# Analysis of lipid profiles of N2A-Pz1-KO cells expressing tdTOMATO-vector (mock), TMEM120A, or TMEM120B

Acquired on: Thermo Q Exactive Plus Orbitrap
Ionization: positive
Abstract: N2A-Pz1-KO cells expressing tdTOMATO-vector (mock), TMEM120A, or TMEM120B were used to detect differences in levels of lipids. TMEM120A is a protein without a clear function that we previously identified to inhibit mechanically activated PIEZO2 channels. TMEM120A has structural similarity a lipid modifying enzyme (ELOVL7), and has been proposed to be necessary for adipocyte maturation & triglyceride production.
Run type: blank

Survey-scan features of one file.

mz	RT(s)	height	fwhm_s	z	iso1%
472.269	396	2.0e4	12	-	-
420.318	396	1.6e4	4	-	-
353.068	396	1.4e4	16	-	-
448.213	396	5.4e4	10	-	-
442.258	396	1.5e4	12	-	-
311.221	396	1.4e4	10	-	-
458.234	397	3.8e4	11	-	-
429.206	397	2.4e4	13	-	-
453.168	397	2.3e4	10	-	-
790.379	397	1.8e4	10	1	69
486.265	397	1.5e4	10	-	-
606.290	397	1.5e4	9	-	-
331.973	397	1.4e4	18	-	-
422.032	397	2.4e4	47	-	-
309.972	397	2.1e4	56	-	-
723.276	397	1.7e4	10	-	-
431.246	397	1.6e4	49	-	-
374.908	398	3.5e4	56	-	-
534.928	398	1.8e4	49	-	-
406.243	398	1.4e4	21	-	-
335.027	398	1.4e4	9	-	-
449.216	398	1.4e4	9	-	-
416.300	398	1.4e4	35	-	-
514.296	398	2.8e4	11	-	-
332.969	399	5.5e4	50	-	-
434.244	399	3.3e4	11	-	-
413.176	399	3.2e4	10	-	-
411.168	399	3.0e4	10	-	-
476.244	399	2.4e4	9	-	-
348.274	399	2.3e4	15	-	-
361.974	399	2.2e4	34	-	-
501.120	399	2.0e4	13	-	-
317.129	399	2.0e4	17	-	-
341.195	399	1.4e4	13	-	-
474.870	399	1.9e4	25	-	-
446.898	400	2.3e4	22	-	-
402.190	400	1.7e4	12	-	-
408.016	400	1.6e4	53	-	-
652.004	400	1.6e4	71	-	-
391.191	400	1.5e4	16	-	-
